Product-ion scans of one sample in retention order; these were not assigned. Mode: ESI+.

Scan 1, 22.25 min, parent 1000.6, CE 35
982.6 100
983.6 45
984.6 13

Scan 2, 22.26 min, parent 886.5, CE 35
396.4 5
414.5 6
866.5 100
867.6 49
868.6 13

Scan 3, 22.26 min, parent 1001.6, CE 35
982.6 100
983.7 55
984.6 14

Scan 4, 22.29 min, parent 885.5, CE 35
396.4 4
414.4 5
866.6 100
867.6 46
868.6 13

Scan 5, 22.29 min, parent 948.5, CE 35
744.5 4
844.6 5
845.5 3
902.6 4
904.5 100
905.6 46

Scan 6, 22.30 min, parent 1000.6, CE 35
868.5 4
982.6 100
983.6 43
984.6 9

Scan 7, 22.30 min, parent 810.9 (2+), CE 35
308.3 3
666.2 15
667.1 4
680.1 59
681.0 11
681.6 4
722.4 11
723.1 8
727.9 8
736.7 100
737.6 20
788.1 20
789.0 4
792.7 3
793.7 7
994.4 6
1065.5 8
1066.6 4
1164.6 20
1165.6 14
1166.6 4
1221.6 9
1222.7 5

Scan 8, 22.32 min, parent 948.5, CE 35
744.5 5
844.5 5
904.5 100
905.5 46

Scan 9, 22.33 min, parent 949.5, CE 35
744.4 4
844.5 4
904.5 100
905.5 46
906.5 15

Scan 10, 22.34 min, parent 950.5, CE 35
744.5 3
904.5 100
905.5 46
906.6 15

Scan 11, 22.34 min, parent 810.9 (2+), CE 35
665.9 10
666.6 14
679.8 29
680.6 39
722.4 8
723.2 11
727.4 4
728.1 6
736.6 100
737.6 19
787.9 12
788.7 8
793.3 9
794.1 6
994.5 5
1065.6 10
1066.6 5
1164.7 18
1165.6 12
1166.7 4
1221.6 9
1222.6 4
1223.7 3

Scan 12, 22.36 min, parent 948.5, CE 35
744.4 5
844.5 5
904.5 100
905.6 48

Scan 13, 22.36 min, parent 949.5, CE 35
744.5 5
844.5 4
904.5 100
905.5 50
906.6 13

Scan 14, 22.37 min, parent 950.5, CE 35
744.5 3
844.5 3
904.5 100
905.5 46
906.6 16
907.5 3

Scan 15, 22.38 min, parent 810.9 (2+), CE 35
308.3 4
421.4 4
439.3 4
666.1 30
667.1 6
671.2 4
679.9 65
680.7 62
722.5 25
723.2 13
727.7 11
736.3 100
737.0 83
737.7 28
788.1 33
789.1 6
792.8 5
793.7 11
794.6 4
994.5 8
995.6 5
1065.5 15
1066.6 6
1164.5 37
1165.6 20
1166.7 9
1221.6 14
1222.6 8

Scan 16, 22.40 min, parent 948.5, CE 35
744.5 5
844.6 4
904.5 100
905.5 46

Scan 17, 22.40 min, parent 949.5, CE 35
744.5 3
844.6 4
904.5 100
905.6 45
906.5 11

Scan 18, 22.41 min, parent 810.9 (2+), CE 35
609.4 4
657.5 3
666.1 24
666.8 7
679.9 64
680.6 48
681.5 6
722.6 27
723.6 4
727.6 6
728.4 4
736.4 100
737.1 90
738.2 5
788.0 18
788.7 7
793.2 13
794.1 8
994.5 9
995.5 5
1065.6 13
1066.5 7
1164.6 24
1165.6 20
1166.7 7
1221.6 12
1222.7 8
1223.6 6

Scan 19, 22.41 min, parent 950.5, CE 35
844.5 4
904.5 100
905.5 52
906.5 17
907.6 4

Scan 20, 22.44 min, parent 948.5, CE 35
744.4 4
844.5 5
904.5 100
905.6 50

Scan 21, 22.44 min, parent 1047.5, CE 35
379.3 7
397.3 24
413.4 3
415.4 100
416.4 3
541.5 4
543.5 4
559.5 6
577.4 21
705.1 6
722.7 3
723.4 10
884.9 7

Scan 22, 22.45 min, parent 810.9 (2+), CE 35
666.1 15
667.0 4
679.9 41
680.6 27
681.6 4
722.6 15
723.6 4
727.8 5
736.7 100
737.6 19
788.1 17
789.0 4
793.1 7
994.5 3
1065.5 9
1066.5 6
1164.6 18
1165.6 10
1166.6 4
1221.6 6
1222.6 5

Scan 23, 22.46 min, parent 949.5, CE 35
744.6 5
844.5 3
862.5 3
904.5 100
905.6 52
906.6 13

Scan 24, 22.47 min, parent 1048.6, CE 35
309.1 3
397.3 29
398.3 6
415.3 100
416.3 27
559.4 4
577.3 19
578.3 5
723.4 4
885.1 6

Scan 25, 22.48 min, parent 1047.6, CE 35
397.3 24
415.3 100
541.4 5
559.4 3
577.4 20
723.4 4
739.3 4
885.3 4

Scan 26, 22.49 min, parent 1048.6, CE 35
379.4 4
397.3 21
398.4 6
415.3 100
416.4 23
559.3 5
577.3 20
578.3 6
723.1 8
885.2 5
886.3 3

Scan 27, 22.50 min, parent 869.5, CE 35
849.8 6
850.5 100
851.6 49
852.6 14

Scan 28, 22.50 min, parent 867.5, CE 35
849.9 7
850.6 100
851.6 40

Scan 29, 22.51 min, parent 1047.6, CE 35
397.3 25
415.4 100
543.3 3
559.4 5
577.5 20
723.4 4
885.2 4

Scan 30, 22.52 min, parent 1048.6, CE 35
397.2 23
398.4 6
415.3 100
416.3 20
541.3 3
559.3 6
561.4 3
577.2 20
578.3 5
723.3 6

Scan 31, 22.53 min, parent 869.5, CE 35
850.5 100
851.6 42
852.6 12

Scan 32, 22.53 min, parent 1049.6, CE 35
397.3 21
398.5 6
415.3 100
416.4 28
417.3 3
541.3 3
559.2 5
577.3 22
578.4 9
723.0 5
885.2 4

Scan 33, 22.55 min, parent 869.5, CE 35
850.6 100
851.6 47
852.6 12

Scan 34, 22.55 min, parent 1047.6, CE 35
397.3 23
415.3 100
541.4 3
559.4 4
577.2 22
723.3 9

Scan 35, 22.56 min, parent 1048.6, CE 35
379.3 4
397.3 24
398.2 5
415.3 100
416.3 20
541.5 3
559.3 6
577.3 23
578.3 8
723.2 4
885.4 5

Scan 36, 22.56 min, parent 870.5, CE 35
850.5 100
851.6 46
852.6 15

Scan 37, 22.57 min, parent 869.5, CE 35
850.6 100
851.6 47
852.6 13

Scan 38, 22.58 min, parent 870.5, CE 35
850.6 100
851.6 48
852.6 13
853.7 3

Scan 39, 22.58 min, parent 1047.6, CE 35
379.4 4
397.3 23
415.4 100
559.3 4
577.3 21
723.4 5
885.2 6

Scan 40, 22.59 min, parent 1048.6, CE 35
379.5 4
397.3 22
398.3 4
415.3 100
416.4 23
559.4 6
577.3 21
578.3 5
723.6 4
885.1 5
1011.4 3

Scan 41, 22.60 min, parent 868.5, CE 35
850.6 100
851.6 44
852.5 9

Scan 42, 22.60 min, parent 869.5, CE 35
850.6 100
851.5 41
852.5 14

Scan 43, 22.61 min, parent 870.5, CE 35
850.6 100
851.6 54
852.6 14

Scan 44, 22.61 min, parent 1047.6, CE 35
379.5 3
397.4 20
415.3 100
559.1 5
577.4 23
723.3 8

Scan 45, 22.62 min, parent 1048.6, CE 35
309.1 5
379.3 3
397.3 23
398.4 4
415.3 100
416.4 18
559.4 3
577.3 24
578.4 4
723.3 7
885.3 3

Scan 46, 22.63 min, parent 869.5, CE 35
850.6 100
851.5 43
852.6 13

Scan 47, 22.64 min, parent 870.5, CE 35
850.6 100
851.6 52
852.6 16
853.6 3

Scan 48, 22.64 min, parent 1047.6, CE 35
379.3 4
397.2 31
415.3 100
416.4 3
559.3 6
577.4 21
723.3 6
885.5 4

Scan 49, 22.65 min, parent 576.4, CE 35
253.3 10
271.3 5
415.2 4
558.5 100
559.5 39
560.5 3

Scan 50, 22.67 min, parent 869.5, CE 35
850.5 100
851.6 44
852.6 13

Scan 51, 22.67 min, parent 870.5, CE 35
850.5 100
851.6 46
852.6 14

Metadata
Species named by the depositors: Solanum melongena
Instrument: LTQ-FT (Thermo Fisher Scientific)
This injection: tissue: flesh of fruit; organism: Solanum melongena; cultivar: Senryounigou
Study: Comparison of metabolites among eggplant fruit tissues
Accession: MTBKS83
